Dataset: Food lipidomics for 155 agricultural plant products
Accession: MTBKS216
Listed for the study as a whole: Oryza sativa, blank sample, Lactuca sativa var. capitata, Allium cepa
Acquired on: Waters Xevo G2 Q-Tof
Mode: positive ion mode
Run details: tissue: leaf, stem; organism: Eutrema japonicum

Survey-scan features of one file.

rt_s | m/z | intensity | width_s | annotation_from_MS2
13 | 365.103 | 2.2e3 | 1 |
14 | 136.076 | 2.5e3 | 7 |
14 | 407.088 | 2.0e3 | 5 |
14 | 425.084 | 6.0e3 | 5 |
14 | 203.052 | 2.6e3 | 5 |
14 | 164.110 | 1.1e4 | 5 |
14 | 219.027 | 2.9e3 | 5 |
14 | 386.130 | 1.8e3 | 4 |
14 | 145.048 | 1.8e3 | 7 |
14 | 335.109 | 1.5e3 | 4 |
15 | 449.107 | 2.8e3 | 9 |
15 | 225.076 | 1.9e3 | 9 |
15 | 127.038 | 1.4e3 | 3 |
16 | 174.094 | 6.4e4 | 6 |
16 | 268.103 | 2.8e4 | 6 |
16 | 190.089 | 1.8e4 | 8 |
16 | 160.078 | 1.6e4 | 6 |
16 | 188.110 | 1.0e4 | 6 |
16 | 212.049 | 6.7e3 | 4 |
16 | 306.059 | 5.5e3 | 4 |
16 | 116.070 | 5.0e3 | 6 |
16 | 130.050 | 3.9e3 | 8 |
16 | 270.099 | 2.9e3 | 6 |
16 | 104.107 | 2.6e3 | 4 |
16 | 195.122 | 2.5e3 | 4 |
16 | 204.052 | 2.0e3 | 10 |
16 | 132.102 | 1.8e3 | 4 |
16 | 258.110 | 1.5e3 | 7 |
18 | 192.051 | 3.2e5 | 8 |
18 | 128.052 | 5.0e4 | 8 |
18 | 148.115 | 1.1e4 | 8 |
18 | 131.089 | 4.3e3 | 12 |
18 | 214.031 | 2.8e3 | 6 |
18 | 117.074 | 2.2e3 | 6 |
21 | 133.068 | 2.0e4 | 10 |
21 | 228.048 | 6.0e3 | 8 |
21 | 210.060 | 4.9e3 | 9 |
23 | 206.066 | 1.6e6 | 10 |
23 | 142.068 | 9.1e4 | 10 |
23 | 147.083 | 1.3e4 | 9 |
23 | 126.091 | 5.2e3 | 10 |
23 | 109.088 | 2.6e3 | 9 |
23 | 171.147 | 1.5e3 | 14 |
25 | 220.082 | 3.3e5 | 9 |
25 | 156.084 | 1.7e4 | 9 |
28 | 199.179 | 1.8e3 | 7 |
30 | 372.959 | 1.5e3 | 9 |
30 | 374.956 | 1.4e3 | 7 |
31 | 372.952 | 1.4e3 | 3 |
32 | 215.156 | 1.5e3 | 7 |
34 | 215.159 | 1.5e3 | 5 |
37 | 295.056 | 2.6e4 | 8 |
37 | 225.195 | 4.1e3 | 8 |
39 | 247.053 | 8.1e3 | 8 |
40 | 274.273 | 2.1e3 | 10 |
42 | 263.030 | 7.7e4 | 8 |
44 | 265.044 | 2.7e4 | 7 |
45 | 162.037 | 5.6e3 | 9 |
45 | 235.035 | 4.2e3 | 9 |
45 | 194.042 | 1.5e3 | 5 |
47 | 217.043 | 1.9e3 | 10 |
47 | 192.048 | 2.9e4 | 9 | C10H10NOS+
48 | 267.185 | 5.6e3 | 6 |
49 | 268.191 | 2.7e3 | 7 |
54 | 227.164 | 2.8e3 | 8 |
55 | 181.122 | 1.6e3 | 6 |
69 | 160.076 | 3.8e3 | 6 |
77 | 279.158 | 3.0e3 | 4 |
77 | 149.023 | 8.0e3 | 6 |
77 | 205.085 | 1.4e3 | 3 |
78 | 205.087 | 1.9e3 | 5 |
78 | 518.324 | 3.5e3 | 12 |
78 | 209.080 | 1.5e3 | 5 |
79 | 316.284 | 3.8e3 | 6 |
80 | 265.144 | 1.7e3 | 6 |
80 | 364.321 | 1.5e3 | 5 |
88 | 325.234 | 1.5e3 | 4 |
89 | 325.238 | 1.8e3 | 4 |
90 | 233.190 | 1.5e3 | 5 |
96 | 353.267 | 1.6e3 | 5 |
100 | 342.300 | 2.3e3 | 3 |
101 | 342.297 | 2.9e3 | 2 |
108 | 518.339 | 1.4e3 | 4 |
109 | 504.323 | 9.4e3 | 4 |
109 | 487.295 | 6.0e3 | 3 |
109 | 546.362 | 1.7e3 | 4 |
114 | 615.242 | 2.9e3 | 4 |
114 | 614.236 | 2.0e3 | 4 |
115 | 496.338 | 2.3e3 | 5 |
119 | 353.268 | 2.9e4 | 4 |
119 | 375.253 | 8.3e3 | 4 |
119 | 243.213 | 3.4e3 | 4 |
119 | 335.258 | 2.8e3 | 4 |
120 | 261.223 | 1.1e4 | 4 |
120 | 370.295 | 4.4e3 | 4 |
121 | 485.361 | 1.4e3 | 4 |
122 | 522.360 | 1.9e3 | 5 |
123 | 618.426 | 2.2e3 | 3 |
128 | 358.367 | 2.9e3 | 3 |
128 | 551.260 | 1.7e3 | 3 |
130 | 383.315 | 8.3e3 | 5 |
130 | 628.252 | 1.8e3 | 3 |
131 | 566.378 | 1.2e5 | 5 |
131 | 629.255 | 2.8e3 | 2 |
131 | 569.380 | 1.3e3 | 3 |
137 | 263.236 | 1.7e3 | 4 |
137 | 355.286 | 1.7e3 | 5 |
138 | 315.253 | 3.2e4 | 4 |
138 | 259.192 | 2.8e3 | 4 |
138 | 301.240 | 2.7e3 | 4 |
138 | 241.180 | 2.7e3 | 6 |
140 | 593.273 | 2.0e4 | 4 |
143 | 256.264 | 3.6e3 | 3 |
144 | 583.417 | 1.5e3 | 2 |
150 | 601.421 | 3.9e4 | 9 |
150 | 565.403 | 3.9e3 | 6 |
150 | 313.272 | 3.2e3 | 3 |
150 | 583.412 | 9.3e3 | 7 |
150 | 331.284 | 3.2e3 | 3 |
150 | 282.281 | 2.4e3 | 4 |
150 | 566.398 | 2.3e3 | 3 |
151 | 599.403 | 1.4e3 | 3 |
153 | 600.415 | 5.0e4 | 10 | C33H52F2N7O+
155 | 357.300 | 3.1e3 | 3 |
155 | 599.412 | 1.4e3 | 7 |
158 | 1148.662 | 2.0e3 | 4 |
160 | 535.268 | 3.8e4 | 4 |
160 | 536.270 | 1.5e4 | 5 |
160 | 282.221 | 1.0e4 | 3 |
160 | 607.290 | 4.2e3 | 5 |
160 | 283.221 | 2.7e3 | 6 |
163 | 601.422 | 9.5e4 | 5 | C40H57O4+
163 | 583.414 | 9.3e3 | 4 |
163 | 584.415 | 3.8e3 | 8 |
163 | 228.195 | 2.3e3 | 5 |
166 | 794.530 | 3.2e3 | 8 |
167 | 810.527 | 4.7e3 | 5 |
168 | 762.489 | 1.8e3 | 3 |
168 | 763.492 | 1.6e3 | 4 |
169 | 411.359 | 1.6e3 | 2 |
171 | 228.195 | 2.1e3 | 4 |
172 | 284.294 | 3.4e3 | 4 |
172 | 852.572 | 2.1e3 | 6 |
174 | 848.582 | 2.5e3 | 5 |
174 | 806.536 | 2.3e3 | 4 |
176 | 310.310 | 3.2e3 | 5 |
176 | 812.537 | 1.6e3 | 8 |
176 | 829.498 | 1.4e3 | 3 |
177 | 611.468 | 1.4e3 | 6 |
177 | 776.507 | 2.0e3 | 3 |
177 | 824.551 | 3.5e3 | 3 |
179 | 794.532 | 1.6e3 | 3 |
182 | 600.416 | 4.1e4 | 7 |
182 | 601.421 | 3.5e4 | 5 |
185 | 584.420 | 8.3e3 | 7 |
185 | 585.427 | 7.8e3 | 5 |
185 | 567.416 | 2.0e3 | 6 |
185 | 583.423 | 1.7e3 | 11 |
186 | 450.355 | 1.9e3 | 9 |
188 | 391.284 | 1.0e5 | 5 |
188 | 149.024 | 2.9e4 | 5 |
188 | 167.034 | 1.7e4 | 5 |
188 | 279.160 | 1.4e4 | 5 |
188 | 209.081 | 5.7e3 | 5 |
188 | 798.585 | 3.0e3 | 6 |
188 | 251.129 | 2.5e3 | 6 |
188 | 436.343 | 2.4e3 | 5 |
188 | 803.553 | 1.4e3 | 5 |
190 | 772.541 | 1.5e3 | 11 |
191 | 371.316 | 2.8e3 | 8 |
191 | 592.460 | 1.4e3 | 4 |
192 | 814.560 | 2.7e3 | 7 |
192 | 798.560 | 2.5e3 | 5 |
193 | 856.521 | 2.9e4 | 4 | C45H78NO12S+
193 | 788.539 | 5.6e3 | 2 |
193 | 806.529 | 1.6e3 | 10 |
193 | 872.527 | 9.3e3 | 4 |
193 | 855.501 | 6.0e3 | 4 |
193 | 595.471 | 4.7e3 | 4 |
194 | 736.496 | 9.1e3 | 3 |
194 | 784.547 | 6.4e3 | 4 |
194 | 770.534 | 1.6e3 | 5 |
195 | 926.582 | 8.1e4 | 4 |
195 | 580.456 | 5.7e3 | 5 |
195 | 429.373 | 3.2e3 | 4 |
195 | 586.438 | 1.4e3 | 12 |
196 | 383.367 | 1.1e4 | 4 |
196 | 931.536 | 7.7e3 | 5 |
196 | 882.536 | 3.8e3 | 3 |
196 | 810.569 | 2.0e3 | 4 |
199 | 738.507 | 5.7e3 | 4 |
199 | 832.514 | 1.3e3 | 5 |
200 | 784.513 | 9.7e3 | 3 |
200 | 767.485 | 5.2e3 | 4 |
200 | 338.341 | 5.9e4 | 4 |
200 | 675.673 | 5.4e3 | 3 |
201 | 750.506 | 1.4e4 | 6 | PC 34:6, C42H72NO8P [M+H]+
201 | 664.489 | 5.5e3 | 8 |
201 | 708.457 | 1.5e3 | 4 |
201 | 1116.665 | 1.3e3 | 4 |
